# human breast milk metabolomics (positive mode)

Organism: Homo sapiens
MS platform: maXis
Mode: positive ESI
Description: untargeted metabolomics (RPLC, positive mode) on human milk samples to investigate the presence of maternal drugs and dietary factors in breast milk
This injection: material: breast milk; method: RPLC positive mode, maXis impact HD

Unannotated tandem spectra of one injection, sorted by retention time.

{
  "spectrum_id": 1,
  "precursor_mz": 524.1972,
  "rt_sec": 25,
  "mzs": [119.049, 123.044, 136.076, 137.080, 147.044, 163.064, 165.056, 166.057, 180.052, 182.081, 183.085, 184.073, 264.076, 281.069, 365.104],
  "intensities": [10, 12, 100, 8, 12, 4, 82, 10, 8, 92, 9, 14, 4, 3, 4]
}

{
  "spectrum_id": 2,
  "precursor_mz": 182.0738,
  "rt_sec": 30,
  "mzs": [85.038, 86.035, 94.065, 95.066, 96.019, 97.970, 98.035, 98.987, 106.065, 110.034, 116.970, 122.060, 123.065, 125.000, 126.031, 137.045, 138.031, 138.057, 140.045, 148.039, 150.015, 150.055, 152.010, 155.056, 156.054, 165.040, 167.044, 168.068],
  "intensities": [11, 13, 59, 14, 25, 20, 16, 18, 39, 12, 15, 39, 13, 13, 62, 24, 12, 12, 15, 26, 14, 100, 23, 74, 11, 13, 35, 14]
}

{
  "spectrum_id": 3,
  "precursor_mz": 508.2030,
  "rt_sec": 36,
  "mzs": [91.039, 103.054, 120.081, 121.084, 131.051, 149.060, 166.087, 167.090],
  "intensities": [3, 4, 100, 14, 4, 6, 81, 13]
}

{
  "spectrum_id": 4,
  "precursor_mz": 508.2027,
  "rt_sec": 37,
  "mzs": [85.033, 92.045, 97.104, 103.057, 104.061, 107.051, 108.055, 119.975, 120.081, 121.085, 127.037, 131.048, 142.001, 145.051, 149.060, 154.888, 163.062, 166.087, 167.092, 168.086, 185.106, 203.008, 222.041, 261.026, 277.005, 329.014, 363.240, 365.104],
  "intensities": [4, 5, 4, 4, 4, 5, 3, 3, 100, 27, 4, 7, 4, 11, 12, 3, 3, 80, 11, 9, 3, 4, 3, 4, 4, 4, 3, 5]
}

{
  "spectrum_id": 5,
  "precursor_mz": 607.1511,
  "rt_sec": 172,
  "mzs": [95.047, 99.077, 145.050, 147.070, 155.068, 161.059, 223.834, 226.029, 232.087, 244.150, 300.045, 301.073, 302.076, 303.069, 304.078, 306.849, 307.086, 323.056, 329.067, 329.155, 330.073, 351.058, 354.979, 411.023, 416.040, 416.859, 528.757, 539.706],
  "intensities": [5, 4, 4, 5, 4, 4, 4, 8, 5, 4, 4, 100, 20, 10, 4, 4, 4, 4, 21, 5, 5, 4, 4, 4, 5, 4, 4, 4]
}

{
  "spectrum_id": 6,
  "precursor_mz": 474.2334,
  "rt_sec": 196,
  "mzs": [98.974, 99.044, 100.083, 102.092, 108.043, 110.098, 115.035, 116.069, 123.115, 133.052, 150.899, 156.074, 159.031, 159.066, 199.114, 203.057, 204.061, 220.079, 241.131, 242.145, 260.112, 269.102, 309.117, 312.084, 312.987, 381.191, 402.831, 474.238],
  "intensities": [10, 8, 11, 8, 8, 8, 8, 8, 13, 9, 8, 18, 15, 9, 9, 11, 9, 12, 10, 9, 100, 9, 10, 8, 8, 8, 9, 27]
}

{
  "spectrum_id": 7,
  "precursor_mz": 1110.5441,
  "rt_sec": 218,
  "mzs": [120.082, 129.105, 183.149, 189.125, 191.118, 195.079, 211.144, 212.152, 258.180, 286.176, 287.177, 294.159, 348.244, 385.252, 482.782, 486.795, 537.750, 614.323, 762.610, 774.060, 774.243, 825.423, 926.660, 981.702, 989.215, 1014.230, 1039.761, 1091.790],
  "intensities": [4, 5, 24, 9, 8, 4, 23, 7, 4, 100, 9, 4, 5, 6, 5, 4, 5, 4, 4, 4, 4, 4, 5, 4, 4, 4, 5, 4]
}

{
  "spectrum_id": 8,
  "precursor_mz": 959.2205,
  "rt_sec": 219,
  "mzs": [143.119, 171.113, 183.149, 184.152, 189.126, 211.145, 212.145, 286.176, 287.180, 288.182, 385.243, 729.352, 858.399],
  "intensities": [4, 3, 35, 6, 7, 28, 3, 100, 22, 4, 8, 4, 6]
}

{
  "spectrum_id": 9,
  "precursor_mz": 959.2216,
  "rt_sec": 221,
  "mzs": [86.098, 90.056, 102.055, 143.115, 171.108, 183.150, 184.150, 189.124, 211.144, 286.176, 287.179, 288.189, 385.242, 386.250, 401.236, 458.918, 504.760, 634.304, 671.969, 672.320, 728.403, 732.357, 825.936, 858.898, 859.413, 859.898, 930.430, 930.936],
  "intensities": [5, 3, 4, 4, 6, 17, 6, 6, 26, 100, 9, 4, 6, 5, 4, 4, 3, 3, 3, 5, 4, 3, 3, 4, 5, 3, 3, 3]
}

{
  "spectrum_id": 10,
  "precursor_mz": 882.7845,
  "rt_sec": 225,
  "mzs": [87.096, 101.073, 129.102, 153.063, 157.134, 158.138, 183.150, 185.132, 199.121, 211.145, 216.139, 244.096, 275.178, 286.176, 287.177, 365.203, 430.735, 470.802, 529.268, 578.291, 594.289, 599.344, 617.787, 624.629, 732.777, 757.766, 787.374, 830.857],
  "intensities": [10, 19, 11, 10, 27, 9, 22, 21, 10, 35, 10, 11, 9, 100, 20, 9, 9, 10, 13, 9, 9, 9, 9, 9, 11, 11, 11, 9]
}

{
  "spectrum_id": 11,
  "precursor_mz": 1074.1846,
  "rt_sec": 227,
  "mzs": [86.096, 183.151, 189.124, 211.144, 212.149, 244.094, 286.176, 287.179, 302.171, 385.245, 840.347, 979.145],
  "intensities": [6, 17, 9, 22, 6, 5, 100, 10, 4, 7, 3, 3]
}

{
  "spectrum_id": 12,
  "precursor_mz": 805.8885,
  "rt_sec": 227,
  "mzs": [84.044, 86.101, 88.980, 133.061, 183.150, 186.176, 187.145, 197.126, 211.146, 212.143, 226.077, 227.068, 244.093, 252.103, 259.118, 284.090, 286.176, 287.181, 430.159, 444.685, 473.709, 547.771, 574.749, 605.762, 608.744, 682.403, 775.670, 797.414],
  "intensities": [18, 14, 15, 27, 52, 15, 14, 14, 31, 15, 14, 18, 51, 15, 15, 15, 100, 33, 15, 16, 17, 20, 14, 16, 14, 15, 16, 17]
}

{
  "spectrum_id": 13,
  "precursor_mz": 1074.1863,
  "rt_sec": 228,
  "mzs": [80.951, 169.137, 183.149, 184.155, 185.162, 189.125, 192.122, 211.147, 212.148, 240.095, 244.092, 286.176, 287.179, 385.245, 402.385, 430.207, 632.583, 730.313, 761.339, 765.737, 829.414, 845.383, 858.949, 896.747, 902.446, 946.908, 1015.471, 1029.544],
  "intensities": [7, 7, 19, 10, 7, 19, 7, 18, 7, 10, 7, 100, 35, 9, 7, 8, 7, 8, 6, 7, 7, 7, 7, 7, 6, 7, 6, 6]
}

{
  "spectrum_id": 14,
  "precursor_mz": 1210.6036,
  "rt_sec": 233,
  "mzs": [182.090, 183.155, 185.066, 189.090, 197.128, 207.888, 211.142, 216.218, 286.176, 287.179, 300.197, 303.132, 556.220, 600.138, 668.301, 778.857, 804.500, 878.341, 896.699, 923.739, 939.423, 981.702, 985.312, 1008.957, 1052.459, 1067.524, 1068.522, 1210.607],
  "intensities": [7, 9, 8, 9, 8, 7, 9, 7, 100, 16, 7, 8, 7, 7, 7, 7, 8, 7, 7, 7, 7, 7, 9, 8, 8, 11, 9, 10]
}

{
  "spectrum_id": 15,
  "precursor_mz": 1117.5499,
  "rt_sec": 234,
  "mzs": [138.059, 183.148, 189.123, 204.087, 211.141, 245.080, 286.177, 385.252, 386.253, 521.261, 667.294, 668.789, 724.813, 730.819, 737.374, 749.847, 752.402, 774.352, 774.979, 839.733, 842.449, 850.372, 855.754, 882.405, 920.510, 945.703, 974.454, 1010.631],
  "intensities": [12, 19, 20, 12, 20, 11, 100, 13, 12, 14, 12, 13, 14, 11, 11, 13, 12, 16, 12, 14, 13, 16, 13, 13, 16, 11, 15, 12]
}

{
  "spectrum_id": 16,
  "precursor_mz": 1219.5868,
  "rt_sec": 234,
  "mzs": [127.051, 128.111, 144.063, 183.148, 186.084, 211.147, 215.150, 244.082, 275.176, 280.070, 286.176, 287.181, 332.191, 366.138, 426.739, 464.997, 525.745, 770.812, 867.716, 912.428, 1094.406, 1094.781, 1149.811, 1150.026, 1159.930, 1169.875, 1194.281, 1215.082],
  "intensities": [9, 8, 8, 37, 8, 19, 8, 8, 8, 9, 100, 17, 8, 15, 9, 8, 8, 9, 8, 9, 8, 8, 8, 10, 13, 10, 9, 13]
}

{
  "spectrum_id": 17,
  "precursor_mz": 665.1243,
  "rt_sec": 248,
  "mzs": [64.005, 84.082, 127.050, 129.106, 132.102, 137.060, 155.119, 156.014, 159.101, 170.063, 183.112, 197.169, 201.903, 240.145, 302.193, 328.226, 333.066, 333.160, 334.060, 355.048, 355.176, 356.051, 357.045, 357.193, 358.171, 358.218, 385.058, 583.316],
  "intensities": [8, 10, 8, 7, 8, 7, 7, 7, 7, 8, 8, 7, 7, 8, 9, 8, 13, 7, 9, 100, 8, 13, 10, 8, 8, 7, 9, 7]
}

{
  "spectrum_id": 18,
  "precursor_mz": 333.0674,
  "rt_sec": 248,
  "mzs": [92.050, 95.085, 106.042, 108.081, 120.053, 145.075, 149.062, 156.079, 177.051, 177.093, 184.001, 191.076, 194.025, 205.013, 208.036, 215.087, 225.057, 232.141, 234.155, 240.003, 248.991, 254.054, 278.071, 290.067, 306.062, 312.073, 331.110, 333.066],
  "intensities": [7, 8, 12, 10, 12, 13, 13, 8, 8, 10, 14, 6, 6, 8, 7, 8, 9, 6, 12, 7, 7, 6, 5, 9, 7, 8, 7, 100]
}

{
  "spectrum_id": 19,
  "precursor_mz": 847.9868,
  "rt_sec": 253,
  "mzs": [86.098, 129.101, 185.167, 213.161, 231.173, 313.187, 422.205, 428.210, 492.246, 510.753, 520.753, 521.255, 527.284, 556.287, 556.785, 570.291, 570.789, 571.288, 577.292, 605.832, 619.820, 620.322, 676.363, 676.863, 677.364, 712.368, 732.909, 782.445],
  "intensities": [56, 34, 29, 100, 41, 37, 24, 27, 49, 23, 69, 31, 25, 31, 33, 57, 50, 28, 24, 32, 75, 49, 46, 36, 40, 24, 46, 24]
}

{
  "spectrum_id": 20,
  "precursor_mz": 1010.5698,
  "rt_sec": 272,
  "mzs": [110.070, 136.075, 143.118, 169.133, 171.113, 183.149, 184.154, 197.129, 205.117, 230.114, 280.165, 282.184, 298.173, 298.212, 325.187, 378.216, 396.223, 443.230, 448.227, 485.232, 509.305, 519.272, 572.323, 577.316, 622.390, 729.395, 862.480, 863.472],
  "intensities": [45, 37, 40, 60, 34, 33, 44, 100, 44, 53, 71, 27, 43, 35, 43, 27, 44, 29, 33, 32, 35, 26, 27, 40, 45, 43, 38, 26]
}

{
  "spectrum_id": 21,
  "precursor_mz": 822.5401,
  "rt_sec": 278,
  "mzs": [84.080, 85.049, 110.072, 114.089, 120.082, 129.104, 130.064, 142.087, 143.117, 159.093, 171.111, 187.073, 187.145, 193.104, 197.133, 207.112, 223.150, 231.109, 233.090, 233.164, 240.131, 257.112, 298.152, 300.161, 326.170, 328.151, 384.302, 459.718],
  "intensities": [15, 16, 34, 19, 59, 100, 15, 42, 21, 35, 17, 19, 19, 19, 15, 20, 15, 17, 15, 19, 23, 32, 23, 17, 16, 19, 15, 16]
}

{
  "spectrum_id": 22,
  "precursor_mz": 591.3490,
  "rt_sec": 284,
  "mzs": [91.054, 105.070, 117.071, 191.085, 233.133, 234.136, 278.191, 279.193],
  "intensities": [3, 7, 5, 3, 18, 5, 100, 28]
}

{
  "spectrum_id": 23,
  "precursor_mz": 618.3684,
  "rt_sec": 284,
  "mzs": [91.059, 113.058, 191.087, 194.153, 207.114, 233.132, 243.809, 246.925, 278.189, 279.194, 298.972, 303.145, 372.953, 393.972, 394.994, 413.976, 416.973, 425.130, 457.105, 474.003, 475.998, 476.074, 477.993, 497.001, 500.851, 539.618, 540.007, 558.013],
  "intensities": [10, 14, 11, 10, 11, 18, 10, 10, 100, 32, 11, 10, 12, 20, 10, 21, 11, 12, 10, 11, 14, 11, 17, 11, 10, 11, 45, 11]
}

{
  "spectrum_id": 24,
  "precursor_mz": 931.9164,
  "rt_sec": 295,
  "mzs": [86.096, 110.069, 115.089, 129.101, 136.075, 159.090, 169.096, 169.134, 183.150, 187.146, 211.143, 217.134, 226.118, 227.129, 228.132, 245.133, 261.129, 310.206, 323.171, 339.201, 340.163, 413.210, 431.222, 448.228, 493.279, 604.338, 624.373, 640.391],
  "intensities": [23, 19, 28, 28, 26, 22, 26, 23, 50, 20, 42, 29, 100, 21, 23, 34, 25, 21, 20, 28, 29, 18, 18, 26, 18, 42, 19, 20]
}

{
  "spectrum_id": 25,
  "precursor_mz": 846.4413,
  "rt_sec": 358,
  "mzs": [91.059, 119.086, 120.090, 129.055, 130.060, 133.066, 135.080, 136.086, 147.065, 263.122, 281.138, 282.143, 295.116, 415.210, 416.216, 417.211, 432.233, 437.194],
  "intensities": [4, 100, 9, 11, 4, 3, 37, 7, 8, 5, 17, 4, 4, 57, 23, 4, 3, 28]
}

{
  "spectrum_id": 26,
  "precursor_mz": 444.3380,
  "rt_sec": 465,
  "mzs": [94.075, 109.105, 132.987, 135.116, 150.967, 164.926, 169.083, 172.094, 184.069, 189.005, 189.123, 198.148, 199.999, 202.107, 218.977, 226.964, 227.018, 243.092, 261.220, 266.889, 272.954, 291.040, 354.915, 367.846, 370.998, 425.244, 441.432, 444.339],
  "intensities": [19, 19, 24, 20, 19, 20, 19, 22, 20, 19, 21, 25, 20, 26, 20, 20, 23, 31, 20, 29, 25, 20, 22, 29, 24, 19, 20, 100]
}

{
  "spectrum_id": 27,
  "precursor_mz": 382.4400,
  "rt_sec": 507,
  "mzs": [120.058, 121.058, 121.102, 128.990, 135.114, 140.983, 172.102, 183.030, 183.108, 184.070, 184.891, 200.027, 207.118, 209.128, 211.084, 214.253, 215.045, 217.102, 220.894, 255.219, 259.047, 266.913, 283.116, 316.182, 344.235, 357.125, 371.968, 382.443],
  "intensities": [10, 8, 9, 8, 9, 7, 8, 9, 6, 7, 15, 7, 9, 9, 6, 18, 7, 10, 7, 7, 9, 8, 7, 7, 8, 6, 8, 100]
}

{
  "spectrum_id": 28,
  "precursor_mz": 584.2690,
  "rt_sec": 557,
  "mzs": [91.056, 182.916, 191.109, 198.027, 209.081, 211.124, 217.051, 224.110, 227.117, 239.113, 254.133, 259.136, 279.109, 284.119, 286.136, 286.813, 296.026, 297.180, 298.267, 299.143, 300.147, 335.177, 356.302, 401.281, 416.125, 546.359, 581.432, 582.395],
  "intensities": [10, 10, 9, 10, 9, 8, 8, 9, 8, 9, 10, 10, 8, 12, 45, 9, 9, 8, 9, 100, 22, 9, 9, 10, 9, 10, 9, 10]
}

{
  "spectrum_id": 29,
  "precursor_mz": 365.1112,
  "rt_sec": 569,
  "mzs": [80.947, 95.093, 96.090, 99.083, 117.067, 119.084, 145.105, 147.117, 149.110, 151.988, 162.906, 180.004, 184.893, 184.983, 189.129, 203.181, 218.873, 221.116, 223.169, 230.876, 253.021, 258.232, 295.159, 319.202, 329.181, 347.117, 349.320, 365.114],
  "intensities": [11, 13, 11, 15, 11, 10, 9, 8, 9, 9, 10, 11, 16, 12, 13, 10, 8, 9, 9, 10, 8, 8, 10, 9, 10, 8, 8, 100]
}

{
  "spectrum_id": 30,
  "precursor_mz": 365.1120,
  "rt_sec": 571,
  "mzs": [110.065, 113.097, 127.060, 141.058, 145.053, 151.097, 158.960, 159.115, 162.095, 171.124, 172.100, 181.102, 187.098, 203.896, 205.024, 230.840, 240.091, 242.180, 251.124, 281.168, 286.833, 293.139, 303.244, 305.092, 306.194, 319.165, 321.188, 365.112],
  "intensities": [10, 9, 9, 9, 9, 10, 11, 9, 9, 12, 11, 9, 10, 8, 8, 8, 8, 8, 8, 8, 11, 10, 8, 16, 9, 10, 11, 100]
}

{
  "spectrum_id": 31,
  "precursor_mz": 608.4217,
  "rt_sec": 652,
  "mzs": [101.066, 109.095, 131.035, 165.039, 173.077, 179.000, 203.073, 242.839, 245.112, 264.144, 285.886, 287.030, 290.971, 299.310, 343.222, 346.219, 361.909, 416.216, 419.153, 428.162, 448.474, 568.397, 572.276, 589.344, 605.401, 605.440, 606.690, 608.420],
  "intensities": [7, 7, 6, 7, 7, 7, 7, 7, 7, 7, 7, 7, 7, 6, 7, 8, 8, 7, 7, 6, 8, 6, 7, 8, 6, 8, 7, 100]
}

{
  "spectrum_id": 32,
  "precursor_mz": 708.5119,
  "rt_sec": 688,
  "mzs": [132.985, 205.049, 247.207, 291.232, 335.261, 383.142, 439.203, 440.200, 461.845, 495.266, 496.269, 497.274, 550.027, 551.328, 552.331, 553.335, 555.462, 566.431, 581.547, 607.391, 607.480, 608.394, 609.399, 663.454, 664.455, 665.459, 705.463, 706.500],
  "intensities": [3, 3, 3, 5, 3, 3, 16, 7, 3, 75, 33, 7, 3, 100, 40, 5, 4, 3, 3, 91, 5, 46, 7, 60, 27, 6, 5, 4]
}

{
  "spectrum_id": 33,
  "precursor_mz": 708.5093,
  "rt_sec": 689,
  "mzs": [90.975, 117.091, 287.073, 291.248, 323.151, 373.240, 383.138, 439.202, 439.270, 440.204, 473.174, 495.266, 496.272, 497.270, 551.329, 552.333, 553.335, 607.000, 607.390, 607.494, 608.394, 609.399, 628.611, 663.454, 664.457, 665.461, 706.471, 708.500],
  "intensities": [6, 6, 7, 7, 7, 6, 8, 23, 7, 13, 6, 78, 29, 11, 70, 33, 16, 7, 100, 7, 43, 24, 6, 55, 56, 11, 7, 7]
}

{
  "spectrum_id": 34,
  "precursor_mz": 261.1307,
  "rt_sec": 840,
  "mzs": [90.975, 107.098, 109.051, 121.062, 121.088, 122.101, 131.050, 132.060, 133.097, 145.100, 148.078, 149.056, 158.083, 161.094, 162.090, 164.105, 172.081, 178.120, 179.114, 192.139, 201.148, 202.124, 203.188, 220.172, 225.052, 245.157, 257.121, 261.130],
  "intensities": [8, 6, 7, 5, 6, 6, 6, 5, 6, 6, 6, 5, 6, 11, 5, 5, 6, 5, 6, 5, 5, 5, 6, 13, 6, 8, 6, 100]
}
